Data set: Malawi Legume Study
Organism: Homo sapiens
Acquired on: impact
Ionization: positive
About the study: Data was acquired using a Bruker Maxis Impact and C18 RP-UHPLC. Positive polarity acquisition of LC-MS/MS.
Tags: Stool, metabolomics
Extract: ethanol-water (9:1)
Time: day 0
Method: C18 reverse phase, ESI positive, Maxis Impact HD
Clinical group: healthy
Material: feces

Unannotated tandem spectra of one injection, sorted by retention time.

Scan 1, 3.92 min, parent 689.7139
689.709 100
177.114 46
687.374 44
133.084 43
89.058 27
687.706 26
144.075 13
188.104 13
592.540 12
511.712 11

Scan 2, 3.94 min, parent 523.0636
133.084 100
89.059 73
177.113 49
124.080 33
146.093 28
155.097 27
80.054 23
102.068 19
144.074 17
221.141 15

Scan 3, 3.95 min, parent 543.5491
133.085 100
543.545 84
89.059 81
144.077 58
177.112 57
210.117 40
166.089 36
188.105 34
175.094 30
102.067 27

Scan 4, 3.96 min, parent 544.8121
133.085 100
89.058 67
177.110 57
544.804 47
166.090 36
188.105 33
102.068 26
144.077 24
232.134 23
124.080 22

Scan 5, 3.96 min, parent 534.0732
133.086 100
89.059 86
177.111 60
155.100 52
124.081 45
146.094 44
102.067 39
80.054 31
199.126 30
221.140 29

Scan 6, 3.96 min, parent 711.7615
89.058 100
133.084 75
177.111 61
221.141 45
199.127 38
102.068 26
87.043 21
265.139 17
265.166 16
124.079 15

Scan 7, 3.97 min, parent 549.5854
89.059 100
133.086 88
177.112 63
166.094 31
102.068 31
80.055 21
124.081 19
146.093 19
188.107 15
155.100 14

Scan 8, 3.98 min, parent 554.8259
89.059 100
133.086 65
177.112 47
124.080 42
146.093 24
102.067 23
221.137 22
155.101 16
166.091 13
210.120 10

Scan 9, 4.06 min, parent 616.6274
177.114 100
89.060 97
133.089 95
124.083 58
221.142 42
166.094 38
144.080 34
102.069 29
188.110 25
168.111 22

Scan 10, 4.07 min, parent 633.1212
133.089 100
89.061 84
177.115 64
633.114 34
221.143 30
87.047 29
166.091 26
146.099 22
124.082 21
102.070 19

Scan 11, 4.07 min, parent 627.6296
89.061 100
133.088 73
221.142 43
177.116 38
124.084 27
232.133 24
166.093 22
188.108 20
87.046 16
254.149 15

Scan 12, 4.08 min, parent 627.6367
133.088 100
89.061 92
177.114 54
199.130 42
80.056 42
87.043 35
155.103 30
221.145 26
232.132 20
254.150 20
